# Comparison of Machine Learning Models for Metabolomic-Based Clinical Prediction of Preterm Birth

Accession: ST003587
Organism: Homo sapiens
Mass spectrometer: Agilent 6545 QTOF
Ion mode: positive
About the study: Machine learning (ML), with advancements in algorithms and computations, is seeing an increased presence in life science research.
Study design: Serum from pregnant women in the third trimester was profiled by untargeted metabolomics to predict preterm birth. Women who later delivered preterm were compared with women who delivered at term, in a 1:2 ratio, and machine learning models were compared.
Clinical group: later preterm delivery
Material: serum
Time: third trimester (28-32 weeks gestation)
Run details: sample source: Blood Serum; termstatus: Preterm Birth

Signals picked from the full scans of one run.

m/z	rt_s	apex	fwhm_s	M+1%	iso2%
128.951	422	1.7e3	91	-	-
186.148	423	3.1e3	3	10	-
350.221	423	1.6e3	3	-	-
158.962	423	4.0e3	78	-	-
173.165	423	2.5e3	3	-	-
483.255	423	1.7e3	4	24	-
142.976	423	9.8e2	60	-	-
233.114	424	4.3e3	9	13	-
491.316	424	1.4e3	9	31	-
535.343	424	2.1e3	9	26	-
292.152	425	4.1e3	4	-	-
325.125	425	9.9e2	5	-	-
291.018	425	8.4e2	4	-	-
421.181	425	1.0e3	4	28	-
214.180	425	9.5e2	9	-	-
221.114	425	3.4e3	5	12	-
579.369	425	3.2e3	8	25	-
223.130	425	2.7e3	4	14	-
189.022	425	2.0e3	4	-	-
230.048	425	1.9e3	4	-	-
235.027	425	1.2e3	4	-	-
291.119	425	1.2e3	6	-	-
151.075	425	9.5e2	4	-	-
274.237	426	2.8e3	4	17	-
253.104	426	2.3e3	4	17	-
68.993	426	1.9e3	82	-	-
331.150	426	1.9e3	4	23	-
133.065	426	1.8e3	3	-	-
182.154	426	1.6e3	4	-	-
191.164	426	9.7e2	4	-	-
623.396	426	3.3e3	10	27	-
291.155	427	2.3e3	7	-	-
101.950	427	1.3e3	15	-	-
667.422	427	3.4e3	10	29	-
711.448	427	2.4e3	9	-	-
285.129	427	2.4e3	5	18	-
265.140	427	2.5e3	16	-	-
153.127	427	1.1e3	4	-	-
333.166	428	9.4e2	7	-	-
171.138	428	8.4e2	3	-	-
367.720	428	8.2e2	8	-	-
327.176	428	1.6e3	4	-	-
755.474	428	1.4e3	10	-	-
184.133	428	8.8e2	20	-	-
351.214	428	8.3e2	11	-	-
341.192	429	6.2e3	4	16	-
411.245	429	3.4e3	9	12	-
389.232	429	3.1e3	7	38	-
433.258	429	3.3e3	9	14	-
270.205	430	6.0e3	3	14	-
411.746	430	1.4e3	9	-	-
145.065	430	1.1e3	4	-	-
117.069	430	9.2e2	3	-	-
799.500	430	8.4e2	11	-	-
209.115	430	3.8e3	4	-	-
205.120	430	1.6e3	4	-	-
284.960	430	1.1e3	3	-	-
295.069	431	1.2e3	5	-	-
185.569	431	1.0e3	4	-	-
203.093	431	8.5e2	4	-	-
382.143	431	2.2e3	4	-	-
171.102	431	2.2e3	4	-	-
433.759	431	1.5e3	9	-	-
455.772	431	1.3e3	9	-	-
381.187	431	1.3e3	4	24	-
286.957	431	1.2e3	4	-	-
587.308	431	6.9e3	2	24	-
227.059	431	5.1e3	4	-	-
158.153	431	3.3e3	4	-	-
359.136	431	3.3e3	4	15	-
239.163	431	2.8e3	4	15	-
320.182	431	2.2e3	4	-	-
125.096	431	1.7e3	4	-	-
328.095	431	1.6e3	4	-	-
615.306	431	1.2e3	3	30	-
221.153	431	1.2e3	3	-	-
609.289	431	1.0e3	3	28	-
376.126	431	1.0e3	5	-	-
209.048	431	8.8e2	4	-	-
369.122	431	8.7e2	4	-	-
398.108	431	8.6e2	5	-	-
295.156	431	8.1e2	1	-	-
329.102	432	1.3e3	4	-	-
169.594	432	9.3e2	4	-	-
455.271	432	2.7e3	9	-	-
477.284	432	2.3e3	8	48	-
373.218	433	4.9e3	5	18	-
535.285	433	8.0e2	5	-	-
324.213	433	1.9e3	3	-	-
521.311	433	1.6e3	9	17	-
321.166	433	1.3e3	11	-	-
499.296	434	2.0e3	9	51	-
353.192	434	1.4e3	5	26	-
223.096	434	1.2e3	4	-	-
181.085	434	9.8e2	4	-	-
285.166	434	1.2e3	7	-	-
466.312	434	8.7e2	3	-	-
350.221	434	1.4e3	4	-	-
543.323	434	1.1e3	9	53	-
256.190	434	8.7e2	4	-	-
488.300	434	8.2e2	5	-	-
266.145	435	6.8e3	3	21	-
339.176	435	3.9e3	5	16	-
375.220	435	1.8e3	3	41	-
391.207	435	1.5e3	5	26	-
313.161	435	1.4e3	3	-	-
531.282	435	1.2e3	3	36	-
172.028	435	3.5e3	5	-	-
195.137	435	9.7e2	6	-	-
131.001	436	7.0e3	5	-	-
309.166	436	5.5e3	4	14	-
188.000	436	2.3e3	4	-	-
313.096	436	1.9e3	5	-	-
490.220	436	1.7e3	3	27	-
230.143	436	1.5e3	3	48	-
538.251	436	1.1e3	3	31	-
190.001	436	1.0e3	3	-	-
241.140	436	7.1e3	4	11	-
127.112	436	6.5e3	5	7	-
320.100	436	4.6e3	4	11	-
521.262	436	2.7e3	3	20	-
57.069	436	2.3e3	5	-	-
246.118	436	1.1e3	3	-	-
217.120	436	9.9e2	6	-	-
345.223	436	5.7e3	7	15	-
150.071	436	1.9e3	5	19	-
109.101	436	1.5e3	5	-	-
170.083	436	1.4e3	5	23	-
175.080	436	1.0e3	6	-	-
255.114	437	2.9e3	4	14	27
327.140	437	9.5e2	6	-	-
187.126	437	8.3e2	4	-	-
157.083	437	8.3e2	10	-	-
386.252	437	1.9e3	3	22	-
208.169	437	1.4e3	4	-	-
371.097	437	8.3e2	4	-	-
283.151	437	2.4e3	4	-	-
191.104	437	1.1e3	4	-	-
418.234	437	8.2e2	10	-	-
499.249	438	3.3e3	4	24	-
223.130	438	1.2e3	8	-	-
389.249	438	5.9e3	10	-	-
295.069	438	2.1e3	3	-	-
265.176	439	6.4e3	7	14	-
325.161	439	9.8e2	6	-	-
247.130	439	5.0e3	4	14	-
433.275	439	3.5e3	11	-	-
219.098	440	1.1e3	7	-	-
255.156	440	1.2e3	5	-	-
329.194	441	1.6e3	4	-	-
434.278	441	8.2e2	10	-	-
193.120	441	1.6e3	6	-	-
477.301	441	2.1e3	10	21	-
139.041	441	9.7e2	4	-	-
159.554	442	2.7e3	3	17	-
499.231	442	2.3e3	2	27	-
105.033	442	2.2e3	4	-	-
337.197	442	1.1e3	8	-	-
390.250	442	1.9e3	5	22	-
249.109	442	1.6e3	10	-	-
391.207	442	1.5e3	4	26	-
206.088	442	1.1e3	4	-	-
125.986	442	3.5e3	88	-	-
323.079	442	2.2e3	3	16	-
296.255	442	1.5e3	5	-	-
275.123	442	1.4e3	4	22	-
337.161	443	5.5e3	5	17	-
311.182	443	3.9e3	5	19	-
355.143	443	2.9e3	2	19	-
169.053	443	2.4e3	3	-	-
210.079	443	2.2e3	3	-	-
271.049	443	2.2e3	3	-	-
355.209	443	1.6e3	3	-	-
243.055	443	1.6e3	3	-	-
90.976	443	1.1e3	7	-	-
226.051	443	9.3e2	3	-	-
215.059	443	9.1e2	3	-	-
90.507	443	3.0e3	54	-	-
199.180	443	2.8e3	4	-	-
216.097	443	2.4e3	3	18	-
84.960	443	2.0e3	8	-	-
221.162	443	1.9e3	4	-	-
69.994	443	1.5e3	9	-	-
259.129	443	1.2e3	4	-	-
231.097	443	8.6e2	3	-	-
205.142	444	1.2e3	3	-	-
158.153	444	9.4e2	3	-	-
233.113	444	2.3e3	4	14	-
402.168	444	1.5e3	2	29	-
273.107	444	8.9e2	6	-	-
309.128	444	5.4e3	7	13	-
332.182	444	3.5e3	4	-	-
278.172	444	2.4e3	3	-	-
230.247	444	1.8e3	3	-	-
156.138	444	1.8e3	3	-	-
387.204	444	1.2e3	3	30	-
605.355	445	1.1e3	3	-	-
306.167	445	9.4e2	4	-	-
315.163	445	8.8e2	4	-	-
563.244	445	1.1e3	5	33	-
